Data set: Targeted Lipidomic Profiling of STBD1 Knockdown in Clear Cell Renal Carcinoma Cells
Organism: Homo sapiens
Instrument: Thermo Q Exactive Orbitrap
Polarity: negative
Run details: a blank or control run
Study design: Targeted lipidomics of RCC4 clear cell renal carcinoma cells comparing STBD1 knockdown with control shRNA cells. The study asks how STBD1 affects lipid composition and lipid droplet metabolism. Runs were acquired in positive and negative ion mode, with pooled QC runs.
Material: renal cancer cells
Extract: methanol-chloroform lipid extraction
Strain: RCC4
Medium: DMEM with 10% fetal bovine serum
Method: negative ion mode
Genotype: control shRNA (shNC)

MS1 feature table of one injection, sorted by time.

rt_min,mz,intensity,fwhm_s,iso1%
0.04,324.8462,3.9e5,10,-
0.09,224.9084,5.8e5,11,-
0.09,370.8389,1.5e5,10,-
0.15,214.8796,3.1e5,13,-
0.15,241.8988,1.7e5,12,-
0.15,216.8766,1.2e5,11,-
0.28,205.8392,2.7e5,8,-
0.28,207.8364,2.7e5,8,-
0.34,225.7981,2.9e5,21,-
0.34,227.7952,1.9e5,29,-
0.34,329.8461,1.8e5,13,-
0.34,331.8431,1.3e5,14,-
0.39,242.9056,3.0e5,22,25
0.42,303.8986,1.4e5,22,24
0.44,283.7814,1.7e5,19,-
0.47,567.8295,3.1e5,19,45
0.47,287.9036,1.6e5,22,25
0.47,467.9043,1.4e5,22,41
0.50,299.7764,9.2e5,19,33
0.50,202.8571,3.5e5,22,-
0.50,401.8809,2.2e5,19,44
0.50,358.8262,1.6e5,19,37
0.50,297.7819,1.4e5,19,25
0.50,228.8534,1.2e5,22,-
0.52,200.8583,5.6e6,22,-
0.52,200.8512,1.2e6,22,-
0.52,443.8235,5.9e5,22,29
0.52,300.7844,5.7e5,21,34
0.52,201.8488,3.6e5,21,10
0.52,215.8456,3.5e5,24,-
0.52,517.8010,1.4e5,17,45
0.52,385.8861,1.2e5,19,-
0.55,201.8585,1.4e6,22,5
0.55,417.8759,1.2e6,19,37
0.55,259.9006,4.1e5,22,9
0.55,256.9062,1.8e5,22,-
0.55,569.8272,1.3e5,19,40
0.55,325.7239,1.2e5,22,-
0.58,258.9007,1.9e6,22,-
0.58,415.8815,1.9e5,17,29
0.60,222.8404,2.1e5,22,-
0.63,312.8363,1.8e5,21,-
0.66,340.9403,6.3e5,21,23
0.71,319.8171,5.9e5,6,-
0.71,321.8142,5.3e5,6,-
0.71,263.7723,2.6e5,6,-
0.71,323.8112,1.9e5,6,-
0.74,212.9104,1.6e6,6,-
0.74,234.8196,8.0e5,5,-
0.74,216.8534,7.9e5,5,-
0.74,202.9820,1.6e5,11,-
0.76,341.1088,3.0e5,4,-
0.76,289.1016,2.4e5,4,-
0.76,244.1300,1.9e5,6,-
0.79,243.0621,8.1e6,4,8
0.79,335.0611,1.7e6,4,13
0.79,333.0933,1.1e6,4,-
0.79,306.9193,1.1e6,4,-
0.79,289.0679,1.1e6,6,-
0.79,403.0467,9.1e5,4,-
0.79,225.0613,6.4e5,4,-
0.79,217.1190,3.5e5,6,-
0.79,203.0201,3.5e5,4,-
0.79,367.1051,3.0e5,6,-
0.79,387.1148,2.9e5,6,-
0.79,214.0482,2.4e5,8,-
0.79,242.0798,2.3e5,8,-
0.79,201.1240,1.9e5,4,-
0.81,277.0737,3.6e6,6,-
0.81,248.9604,2.9e6,6,-
0.81,316.9480,2.2e6,5,-
0.81,384.9356,1.3e6,5,-
0.81,276.0774,8.9e5,5,-
0.81,452.9231,8.7e5,5,-
0.81,201.0376,8.6e5,5,-
0.81,213.0489,6.9e5,6,-
0.81,266.0842,6.6e5,5,-
0.81,520.9102,5.8e5,5,-
0.81,248.0540,4.8e5,6,-
0.81,236.0150,3.9e5,5,-
0.81,422.0581,3.2e5,5,-
0.81,226.9626,3.1e5,6,-
0.81,394.0997,3.0e5,5,-
0.81,292.9871,2.7e5,5,-
0.81,360.9744,2.5e5,5,-
0.81,302.1012,2.2e5,9,-
0.81,216.0681,2.1e5,5,-
0.81,349.0243,1.8e5,5,-
0.81,229.1555,1.8e5,6,-
0.81,495.1414,1.7e5,5,-
0.81,300.0159,1.7e5,6,-
0.81,304.0029,1.6e5,5,-
0.81,655.1240,1.6e5,5,-
0.81,257.0761,1.5e5,8,-
0.81,271.0701,1.5e5,6,-
0.81,656.8858,1.2e5,5,-
0.84,270.9893,6.2e5,6,-
0.84,242.0468,2.2e5,5,-
0.84,297.1347,2.1e5,6,-
0.84,264.9344,1.8e5,14,-
